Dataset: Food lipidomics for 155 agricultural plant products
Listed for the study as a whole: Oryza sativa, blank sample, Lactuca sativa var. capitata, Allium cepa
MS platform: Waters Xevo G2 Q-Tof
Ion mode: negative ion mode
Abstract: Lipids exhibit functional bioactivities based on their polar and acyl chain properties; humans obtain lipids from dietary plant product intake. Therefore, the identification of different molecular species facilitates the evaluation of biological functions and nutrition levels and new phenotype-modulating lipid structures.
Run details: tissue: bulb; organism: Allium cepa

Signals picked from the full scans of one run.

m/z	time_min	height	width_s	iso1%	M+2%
142.8831	2.05	3.6e2	2	-	-
144.8845	2.05	2.1e2	2	-	-
297.8677	2.05	1.9e2	2	-	-
322.7177	2.06	3.9e2	5	-	-
670.4548	2.06	3.1e2	3	-	-
318.7206	2.06	2.4e2	2	-	-
691.4234	2.07	2.2e2	6	-	-
566.3475	2.08	3.0e2	5	-	-
144.8808	2.08	2.6e2	1	-	-
197.8075	2.09	6.4e2	3	-	-
263.8871	2.09	4.2e2	2	-	-
693.4444	2.09	2.6e2	2	-	-
134.0375	2.09	2.5e2	3	-	-
160.8428	2.10	3.2e2	5	-	-
691.4463	2.10	2.8e2	2	-	-
697.4720	2.11	2.7e2	1	-	-
137.0073	2.11	2.1e2	2	-	-
162.8422	2.11	4.1e2	2	-	-
109.0388	2.11	5.5e2	3	-	-
320.7193	2.11	4.9e2	3	-	-
671.4646	2.11	3.9e2	5	47	-
158.9761	2.12	3.8e2	4	-	-
220.8414	2.12	1.8e2	3	-	-
493.2905	2.15	5.1e2	5	-	-
678.3599	2.15	3.2e2	5	-	-
1175.7372	2.15	3.0e2	4	-	-
627.3632	2.16	6.0e2	6	-	-
132.8674	2.17	3.0e2	5	-	-
144.8814	2.17	2.5e2	3	-	-
299.0039	2.18	2.8e2	3	-	-
162.8422	2.18	2.3e2	3	-	-
724.3614	2.20	2.9e2	6	-	-
195.8102	2.21	6.7e2	4	-	-
137.0162	2.21	2.5e2	2	-	-
693.4380	2.22	2.6e2	3	-	-
158.9747	2.22	5.4e2	5	-	-
263.8878	2.22	4.1e2	2	-	-
320.7148	2.22	3.2e2	3	-	-
756.3055	2.22	1.8e2	2	-	-
106.0410	2.23	2.9e2	2	-	-
144.9219	2.23	2.2e2	2	-	-
261.8958	2.24	4.2e2	4	-	-
160.8458	2.24	3.8e2	3	-	-
174.9593	2.24	3.5e2	3	-	-
210.9513	2.24	3.4e2	1	-	-
135.0462	2.24	2.4e2	3	-	-
144.8769	2.24	6.4e2	2	-	-
672.4694	2.24	3.2e2	1	-	-
299.8685	2.24	2.2e2	2	-	-
695.4661	2.24	1.8e2	1	-	-
322.7126	2.25	4.3e2	6	-	-
520.3922	2.25	3.6e2	2	-	-
691.4317	2.25	4.2e2	3	-	-
339.9124	2.25	1.8e2	2	-	-
142.8852	2.26	4.2e2	3	-	-
134.8653	2.26	2.4e2	2	-	-
195.8132	2.27	6.5e2	3	-	-
199.8060	2.27	4.9e2	3	-	-
670.4559	2.27	3.9e2	3	-	-
322.7198	2.27	3.9e2	4	-	-
162.8399	2.28	5.2e2	2	-	-
255.8192	2.28	4.4e2	3	-	-
144.8812	2.28	4.3e2	5	-	-
691.4412	2.28	2.2e2	2	-	-
520.3694	2.29	2.9e2	2	-	-
297.8725	2.29	2.5e2	1	-	-
200.8602	2.29	2.0e2	2	-	-
101.9315	2.30	2.3e2	3	-	-
693.4506	2.30	6.2e2	3	-	-
694.4378	2.30	2.2e2	3	-	-
692.4342	2.30	2.2e2	3	-	-
220.8453	2.31	2.8e2	3	-	-
124.0540	2.31	2.3e2	2	-	-
142.8821	2.31	2.0e2	2	-	-
399.9255	2.31	3.0e2	2	-	-
220.8514	2.31	2.5e2	2	-	-
627.3640	2.31	2.3e2	1	-	-
195.8092	2.32	4.8e2	3	-	-
223.8417	2.32	3.3e2	2	-	-
611.3663	2.32	6.2e2	1	-	-
169.8769	2.32	2.8e2	2	-	-
437.2580	2.32	2.5e2	4	-	-
197.8084	2.32	6.1e2	6	-	-
257.8267	2.32	4.4e2	2	-	-
225.7966	2.32	2.0e2	2	-	-
187.8619	2.33	3.7e2	3	-	-
671.4713	2.33	3.0e2	3	-	-
146.9657	2.33	6.0e2	1	-	-
123.0532	2.33	2.3e2	2	-	-
195.8131	2.34	5.8e2	3	-	-
160.8439	2.35	6.0e2	1	-	-
162.8400	2.35	4.1e2	6	-	-
299.8646	2.35	3.3e2	2	-	-
132.8650	2.35	2.8e2	2	-	-
142.8869	2.35	2.0e2	4	-	-
693.4555	2.36	2.6e2	2	-	-
257.8218	2.37	6.3e2	4	-	-
441.9736	2.37	3.8e2	2	-	-
134.8965	2.37	1.9e2	2	-	-
670.4579	2.37	5.4e2	3	-	-
144.8776	2.37	3.1e2	2	-	-
297.8712	2.37	2.3e2	1	-	-
220.8443	2.37	1.8e2	3	-	-
255.8227	2.38	5.2e2	9	-	-
263.8930	2.38	4.6e2	5	-	-
320.7212	2.38	4.1e2	2	-	-
137.0102	2.38	2.7e2	3	-	-
182.8409	2.38	2.1e2	4	-	-
277.2127	2.38	1.8e2	2	-	-
610.3730	2.39	4.5e2	2	-	-
109.0410	2.40	6.7e2	1	-	-
195.8073	2.40	6.5e2	2	-	-
158.9796	2.40	3.8e2	2	-	-
197.8125	2.40	5.7e2	5	-	-
695.4572	2.41	5.0e2	2	-	-
199.8082	2.41	4.8e2	3	-	-
299.8628	2.41	2.0e2	3	-	-
158.9748	2.41	4.5e2	1	-	-
322.7107	2.42	3.1e2	3	-	-
160.8461	2.42	3.0e2	3	-	-
187.8612	2.42	2.7e2	4	-	-
144.9228	2.43	2.1e2	4	-	-
255.8243	2.43	5.4e2	4	-	-
695.4752	2.43	3.1e2	2	-	-
261.8921	2.44	6.7e2	3	-	-
195.8132	2.44	4.1e2	3	-	-
182.8384	2.44	2.1e2	2	-	-
101.9331	2.44	1.8e2	3	-	-
610.3737	2.44	4.4e2	3	-	-
199.8052	2.44	3.6e2	6	-	-
223.8367	2.44	2.1e2	1	-	-
106.0426	2.44	2.0e2	3	-	-
194.0791	2.45	2.3e2	1	-	-
142.8824	2.45	2.3e2	5	-	-
399.9259	2.45	1.8e2	3	-	-
320.7135	2.46	2.4e2	2	-	-
322.7150	2.47	5.0e2	6	-	-
125.8723	2.47	2.3e2	1	-	-
162.8359	2.47	2.2e2	3	-	-
692.4289	2.47	1.7e2	5	-	-
134.8659	2.47	3.8e2	2	-	-
174.9592	2.48	3.2e2	3	-	-
297.8666	2.48	2.7e2	2	-	-
691.4320	2.49	5.4e2	6	-	-
697.4765	2.49	3.9e2	2	-	-
223.8381	2.49	3.8e2	2	-	-
263.8869	2.49	3.9e2	5	-	-
182.8378	2.49	2.5e2	2	-	-
255.8215	2.50	5.7e2	4	-	-
142.8828	2.50	2.8e2	6	-	-
107.0238	2.50	2.2e2	3	-	-
162.8390	2.51	3.3e2	4	-	-
137.0094	2.51	3.3e2	3	-	-
150.0672	2.51	2.1e2	3	-	-
160.8421	2.51	3.7e2	4	-	-
672.4690	2.51	2.4e2	3	-	-
257.8179	2.52	5.6e2	3	-	-
299.8677	2.52	2.2e2	2	-	-
101.9353	2.54	2.0e2	4	-	-
693.4573	2.55	3.2e2	2	-	-
324.7133	2.55	2.8e2	1	-	-
197.8098	2.56	6.0e2	5	-	-
144.8808	2.56	3.2e2	4	-	-
321.9023	2.56	1.8e2	1	-	-
412.2920	2.57	1.8e2	4	-	-
182.8355	2.58	2.2e2	3	-	-
162.8391	2.58	2.6e2	2	-	-
305.9337	2.58	2.5e2	2	-	-
670.4646	2.59	3.4e2	1	-	-
692.4317	2.59	1.9e2	4	-	-
412.2839	2.59	3.4e2	1	-	-
195.8083	2.60	5.8e2	1	-	-
199.8055	2.60	5.6e2	2	-	-
671.4593	2.60	5.5e2	3	-	-
299.8577	2.60	2.0e2	1	-	-
322.7157	2.61	3.4e2	3	-	-
297.8709	2.61	3.4e2	1	-	-
263.8895	2.61	3.1e2	2	-	-
693.4538	2.61	3.5e2	5	-	-
223.8380	2.61	2.2e2	2	-	-
691.4336	2.62	4.4e2	4	-	-
144.8814	2.62	3.1e2	3	-	-
319.7746	2.62	2.1e2	2	-	-
299.8667	2.63	4.1e2	2	-	-
144.9208	2.63	3.3e2	3	-	-
142.8864	2.63	2.2e2	2	-	-
200.8598	2.64	2.0e2	4	-	-
106.0429	2.64	1.8e2	4	-	-
261.8959	2.64	3.7e2	1	-	-
225.8041	2.64	1.9e2	2	-	-
257.8184	2.65	5.5e2	5	-	-
670.4553	2.65	5.0e2	2	-	-
691.4256	2.65	4.9e2	2	-	-
144.8855	2.65	3.2e2	3	-	-
280.2329	2.65	2.5e2	3	-	-
167.8773	2.65	2.4e2	2	-	-
408.1578	2.66	3.6e2	2	-	-
263.8934	2.67	4.6e2	2	-	-
134.8649	2.67	1.8e2	4	-	-
101.9345	2.69	3.5e2	1	-	-
